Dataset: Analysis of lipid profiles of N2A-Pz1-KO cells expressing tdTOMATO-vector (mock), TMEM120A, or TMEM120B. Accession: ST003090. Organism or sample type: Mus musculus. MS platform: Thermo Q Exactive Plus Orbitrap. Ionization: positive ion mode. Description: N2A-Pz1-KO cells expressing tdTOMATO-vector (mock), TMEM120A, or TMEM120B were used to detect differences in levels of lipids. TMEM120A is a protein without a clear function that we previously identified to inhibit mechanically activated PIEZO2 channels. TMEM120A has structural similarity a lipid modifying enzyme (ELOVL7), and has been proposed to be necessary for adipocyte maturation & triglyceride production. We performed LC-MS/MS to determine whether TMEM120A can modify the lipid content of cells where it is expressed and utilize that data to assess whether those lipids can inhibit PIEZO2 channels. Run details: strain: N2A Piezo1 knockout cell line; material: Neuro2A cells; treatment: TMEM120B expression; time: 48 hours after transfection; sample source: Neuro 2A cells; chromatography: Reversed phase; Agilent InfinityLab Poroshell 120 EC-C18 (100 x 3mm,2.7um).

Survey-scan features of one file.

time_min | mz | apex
17.10 | 857.7555 | 5.3e5
17.10 | 922.8781 | 4.8e5
17.10 | 916.8311 | 3.6e5
17.10 | 717.6363 | 2.2e5
17.10 | 832.8582 | 1.2e5
17.10 | 882.8370 | 9.3e4
17.11 | 936.8941 | 4.3e5
17.12 | 796.7741 | 4.1e5
17.12 | 924.8844 | 1.0e5
17.14 | 579.5339 | 8.0e4
17.15 | 948.8937 | 6.9e5
17.15 | 923.8815 | 2.8e5
17.15 | 678.6172 | 1.1e5
17.15 | 822.7897 | 8.1e5
17.15 | 962.9096 | 6.5e5
17.15 | 865.7606 | 1.7e5
17.15 | 395.3665 | 1.2e5
17.15 | 938.9000 | 1.1e5
17.15 | 882.8291 | 9.8e4
17.15 | 930.8824 | 8.2e4
17.16 | 367.3355 | 4.8e5
17.17 | 694.6491 | 4.5e5
17.17 | 908.8541 | 1.6e5
17.18 | 881.8251 | 6.3e5
17.18 | 669.6259 | 2.2e5
17.18 | 827.7450 | 9.8e4
17.19 | 974.9095 | 4.6e5
17.19 | 955.8505 | 1.8e5
17.19 | 434.3106 | 1.0e5
17.20 | 649.5905 | 1.0e5
17.21 | 1001.9284 | 9.0e4
17.22 | 988.9250 | 4.0e5
17.23 | 954.8469 | 2.5e5
17.24 | 848.8053 | 4.5e5
17.24 | 682.6492 | 8.6e4
17.24 | 980.8626 | 8.1e4
17.25 | 936.8056 | 1.8e5
17.25 | 1014.9406 | 1.3e5
17.25 | 1000.9254 | 1.1e5
17.25 | 633.5574 | 1.0e5
